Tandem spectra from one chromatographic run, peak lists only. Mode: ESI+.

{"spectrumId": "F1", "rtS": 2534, "msms": [[461.1, 5000], [688.7, 5000], [700.3, 5000], [700.6, 10000], [701.2, 10000], [701.9, 10000], [702.3, 5000], [702.5, 10000], [702.7, 10000], [702.9, 5000], [703.9, 10000], [726.4, 5000], [726.8, 5000], [727.3, 5000], [727.6, 10000], [728.1, 5000], [729.0, 5000], [729.8, 5000], [730.2, 5000], [730.6, 10000], [751.7, 10000], [767.0, 10000]]}

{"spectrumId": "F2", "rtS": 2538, "msms": [[454.0, 3333], [674.8, 3333], [675.0, 10000], [675.3, 3333], [675.7, 3333], [676.0, 3333], [676.7, 3333], [677.0, 3333], [677.2, 3333], [700.4, 6665], [700.6, 6665], [700.7, 10000], [701.2, 6665], [701.8, 3333], [702.3, 6665], [702.5, 3333], [702.7, 6665], [702.9, 3333], [703.9, 3333], [713.6, 3333], [714.3, 3333], [997.5, 6665]]}

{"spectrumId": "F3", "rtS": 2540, "msms": [[411.7, 10000], [704.0, 10000]]}

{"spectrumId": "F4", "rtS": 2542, "msms": [[510.1, 5000], [700.7, 5000], [701.1, 7500], [701.6, 5000], [702.0, 5000], [702.7, 5000], [703.2, 2500], [703.9, 2500], [704.4, 2500], [726.3, 2500], [726.7, 5000], [727.0, 2500], [727.1, 5000], [727.4, 7500], [727.7, 10000], [728.0, 10000], [728.4, 2500], [728.8, 2500], [729.2, 2500], [729.5, 2500], [738.9, 5000], [741.2, 5000]]}

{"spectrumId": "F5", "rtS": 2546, "msms": [[675.0, 2000], [675.5, 2000], [676.2, 2000], [676.6, 3999], [678.0, 3999], [700.7, 3999], [701.0, 10000], [701.4, 6001], [701.7, 2000], [701.9, 6001], [712.6, 2000], [713.1, 6001], [713.5, 2000], [713.8, 2000], [714.0, 6001], [714.2, 3999], [715.9, 2000], [724.7, 2000], [725.0, 2000], [726.2, 2000], [746.7, 3999], [762.7, 3999]]}

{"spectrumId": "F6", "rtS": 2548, "msms": [[703.3, 5000], [741.6, 5000], [750.8, 10000], [751.4, 5000], [751.9, 10000], [752.8, 5000], [754.1, 5000], [777.3, 5000], [795.7, 5000]]}

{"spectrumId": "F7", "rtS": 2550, "msms": [[700.7, 6665], [701.2, 3333], [701.8, 6665], [702.0, 3333], [702.8, 3333], [704.2, 3333], [726.4, 3333], [726.8, 6665], [727.1, 6665], [727.2, 10000], [727.7, 10000], [727.9, 10000], [728.5, 3333], [729.4, 6665], [729.7, 6665], [740.2, 6665], [741.0, 6665], [751.0, 6665], [776.5, 6665], [796.3, 6665], [802.9, 6665], [804.9, 6665]]}

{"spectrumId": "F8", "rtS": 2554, "msms": [[450.9, 3333], [675.6, 6665], [700.0, 6665], [700.3, 3333], [700.6, 3333], [700.8, 10000], [701.1, 6665], [701.3, 3333], [701.5, 3333], [701.8, 3333], [702.0, 3333], [702.2, 6665], [713.5, 6665], [714.4, 6665], [739.7, 6665], [776.8, 10000], [777.0, 6665], [777.3, 10000], [777.5, 10000], [778.3, 6665], [778.7, 6665], [779.1, 6665]]}

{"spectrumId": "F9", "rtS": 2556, "msms": [[741.2, 1428], [749.8, 1428], [750.6, 2856], [750.9, 5713], [751.2, 5713], [751.5, 2856], [751.8, 4285], [752.0, 1428], [752.2, 10000], [752.5, 2856], [752.7, 5713], [752.9, 2856], [753.3, 2856], [753.7, 1428], [753.9, 1428]]}

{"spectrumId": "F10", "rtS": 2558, "msms": [[703.5, 2500], [726.4, 5000], [726.8, 5000], [727.0, 5000], [727.2, 5000], [727.5, 5000], [727.8, 2500], [728.3, 2500], [728.8, 7500], [729.1, 2500], [729.4, 2500], [739.2, 5000], [739.7, 5000], [750.7, 5000], [751.0, 5000], [751.3, 10000], [751.7, 5000], [765.1, 5000], [776.8, 5000], [803.0, 7500], [803.2, 10000], [803.6, 5000]]}

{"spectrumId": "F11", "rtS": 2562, "msms": [[408.3, 2500], [454.4, 2500], [674.5, 2500], [675.1, 2500], [701.5, 5000], [701.7, 2500], [712.4, 2500], [714.2, 2500], [714.5, 2500], [714.7, 2500], [725.2, 2500], [749.1, 2500], [750.8, 2500], [776.5, 5000], [777.0, 7500], [777.5, 10000], [777.7, 7500], [778.4, 5000], [779.3, 5000], [779.4, 5000], [780.2, 5000], [821.9, 5000]]}

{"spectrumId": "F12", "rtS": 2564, "msms": [[467.6, 1111], [750.0, 2222], [750.3, 2222], [750.4, 4443], [750.7, 10000], [750.9, 4443], [751.2, 4443], [751.5, 6665], [752.1, 3333], [752.5, 5557], [752.9, 4443], [753.2, 1111], [753.7, 1111], [754.0, 1111], [754.4, 1111], [756.2, 1111], [778.8, 1111], [779.8, 1111], [780.2, 1111]]}

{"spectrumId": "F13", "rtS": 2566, "msms": [[727.0, 6665], [727.3, 6665], [727.6, 6665], [728.2, 3333], [728.9, 6665], [729.5, 3333], [739.3, 3333], [750.2, 3333], [750.7, 3333], [751.2, 6665], [751.4, 6665], [752.7, 3333], [767.1, 3333], [776.2, 3333], [776.4, 10000], [776.9, 3333], [777.8, 6665], [778.7, 6665], [802.9, 6665], [803.3, 6665], [803.6, 6665], [805.8, 6665]]}

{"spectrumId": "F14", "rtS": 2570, "msms": [[453.7, 1428], [701.1, 1428], [701.4, 1428], [701.7, 1428], [713.1, 1428], [725.8, 2856], [738.8, 1428], [739.0, 1428], [740.3, 1428], [750.3, 2856], [750.5, 4285], [750.7, 5713], [751.2, 4285], [751.4, 5713], [751.6, 10000], [751.8, 2856], [751.9, 5713], [752.4, 2856], [753.5, 2856], [754.7, 2856], [775.8, 2856], [776.5, 2856]]}

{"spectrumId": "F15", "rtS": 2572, "msms": [[750.4, 3333], [750.8, 6665], [751.2, 10000], [751.4, 3333], [751.8, 10000], [752.2, 3333], [752.4, 3333], [753.0, 6665], [753.2, 3333], [753.5, 3333], [754.2, 3333], [779.6, 3333], [796.0, 3333]]}

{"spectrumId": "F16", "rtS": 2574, "msms": [[726.5, 2500], [727.2, 2500], [727.4, 2500], [728.5, 2500], [750.7, 2500], [752.1, 5000], [754.0, 2500], [754.2, 2500], [755.0, 2500], [776.4, 5000], [776.6, 5000], [776.9, 7500], [777.3, 10000], [777.5, 7500], [778.1, 5000], [778.7, 2500], [779.0, 2500], [779.2, 2500], [779.5, 2500], [781.2, 2500], [802.1, 2500], [802.7, 2500]]}

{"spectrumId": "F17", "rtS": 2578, "msms": [[700.7, 1428], [701.2, 2856], [701.4, 1428], [701.7, 2856], [701.9, 1428], [702.8, 1428], [726.6, 1428], [749.0, 1428], [750.4, 1428], [750.7, 2856], [751.0, 8569], [751.4, 2856], [751.7, 7144], [752.3, 10000], [752.5, 1428], [752.9, 2856], [753.0, 4285], [753.4, 1428], [753.8, 1428], [754.1, 1428], [754.6, 1428], [777.0, 1428]]}

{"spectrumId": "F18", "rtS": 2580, "msms": [[730.0, 5000], [751.1, 10000], [751.5, 5000], [772.6, 5000], [779.9, 5000]]}

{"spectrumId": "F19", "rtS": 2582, "msms": [[701.4, 2500], [726.3, 2500], [726.7, 2500], [726.9, 2500], [727.1, 2500], [727.9, 2500], [728.2, 7500], [728.5, 2500], [729.2, 2500], [740.6, 2500], [751.7, 2500], [751.9, 2500], [752.9, 5000], [753.5, 2500], [753.7, 10000], [754.2, 2500], [776.5, 7500], [776.8, 5000], [777.1, 5000], [777.4, 5000], [778.1, 7500], [780.1, 5000]]}

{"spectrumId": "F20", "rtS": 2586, "msms": [[675.3, 3333], [701.3, 6665], [703.5, 3333], [713.7, 3333], [724.8, 3333], [726.3, 3333], [726.8, 3333], [727.3, 3333], [727.6, 6665], [727.9, 6665], [728.2, 10000], [728.5, 6665], [728.7, 6665], [729.1, 10000], [729.6, 6665], [750.4, 3333], [750.7, 6665], [751.1, 6665], [751.4, 3333], [751.8, 3333], [752.3, 3333], [753.0, 3333]]}

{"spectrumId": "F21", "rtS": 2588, "msms": [[547.5, 10000], [751.5, 5000], [752.0, 5000], [757.0, 5000], [815.4, 5000]]}

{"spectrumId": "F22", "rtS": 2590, "msms": [[701.2, 1428], [726.9, 1428], [727.2, 1428], [727.7, 1428], [728.2, 1428], [729.3, 2856], [752.2, 2856], [752.6, 2856], [752.9, 2856], [753.2, 10000], [753.5, 5713], [754.2, 1428], [754.5, 2856], [754.8, 1428], [756.4, 1428], [775.1, 1428], [776.4, 1428], [776.7, 1428], [776.9, 1428], [777.1, 2856], [777.4, 2856], [777.9, 2856]]}

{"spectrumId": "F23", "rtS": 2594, "msms": [[409.0, 1428], [469.9, 1428], [674.9, 1428], [701.1, 2856], [701.7, 1428], [701.9, 1428], [726.0, 1428], [726.6, 10000], [726.8, 7144], [727.0, 8569], [727.3, 7144], [727.6, 7144], [727.8, 4285], [727.9, 5713], [728.2, 7144], [728.6, 8569], [728.8, 1428], [729.2, 2856], [730.0, 2856], [730.7, 1428], [750.9, 1428], [754.0, 1428]]}

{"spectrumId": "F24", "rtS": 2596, "msms": [[675.4, 5000], [701.1, 5000], [720.4, 5000], [755.8, 10000], [768.6, 5000]]}

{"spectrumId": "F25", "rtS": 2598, "msms": [[436.0, 1428], [702.0, 1428], [702.9, 1428], [714.5, 1428], [727.2, 1428], [751.9, 1428], [752.3, 4285], [752.6, 1428], [752.9, 4285], [753.3, 1428], [753.6, 10000], [754.1, 2856], [754.3, 4285], [754.6, 2856], [755.0, 1428], [764.3, 1428], [775.3, 1428], [776.6, 1428], [778.0, 1428], [797.9, 1428], [799.4, 1428]]}

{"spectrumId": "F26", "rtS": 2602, "msms": [[453.8, 1666], [454.0, 1666], [454.8, 1666], [468.2, 1666], [522.2, 1666], [725.7, 1666], [726.2, 1666], [726.5, 3333], [726.8, 1666], [727.0, 3333], [727.4, 10000], [727.9, 6665], [728.2, 3333], [728.6, 1666], [728.8, 3333], [729.2, 3333], [729.5, 1666], [729.7, 1666], [729.9, 6665], [730.2, 1666], [754.7, 3333], [755.4, 5000]]}

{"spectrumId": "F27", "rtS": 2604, "msms": [[729.6, 5000], [755.2, 5000], [755.4, 5000], [775.6, 5000], [777.5, 5000], [778.2, 10000]]}

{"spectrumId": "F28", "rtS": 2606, "msms": [[651.8, 1250], [688.7, 1250], [689.6, 2500], [691.5, 1250], [692.0, 1250], [715.7, 1250], [727.9, 1250], [751.8, 1250], [752.5, 1250], [752.6, 2500], [752.9, 10000], [753.2, 6250], [753.5, 2500], [753.8, 2500], [754.2, 2500], [754.4, 2500], [754.9, 1250], [755.8, 1250], [757.3, 1250], [764.6, 1250], [769.3, 1250], [797.9, 2500]]}

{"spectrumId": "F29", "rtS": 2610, "msms": [[636.2, 1666], [689.7, 1666], [702.9, 1666], [724.7, 1666], [725.8, 1666], [726.3, 1666], [726.8, 5000], [727.0, 1666], [727.2, 8335], [727.5, 10000], [728.1, 8335], [728.5, 5000], [728.8, 6665], [729.3, 1666], [729.6, 1666], [730.1, 3333], [730.3, 3333], [730.8, 1666], [741.1, 1666], [742.4, 3333], [750.2, 1666], [755.9, 3333]]}

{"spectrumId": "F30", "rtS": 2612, "msms": [[751.8, 5000], [753.7, 5000], [754.0, 5000], [755.7, 5000], [776.5, 5000], [777.2, 10000], [777.4, 5000]]}

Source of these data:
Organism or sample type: Mus musculus
Acquired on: ABI Sciex 4000 QTrap
Method: reversed phase, PE detection
Material: cultured mouse embryonic fibroblasts
Sample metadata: chromatography: Reversed phase; Aquity BEH C18 (150 × 1.0 mm, 1.7 μm)
Title: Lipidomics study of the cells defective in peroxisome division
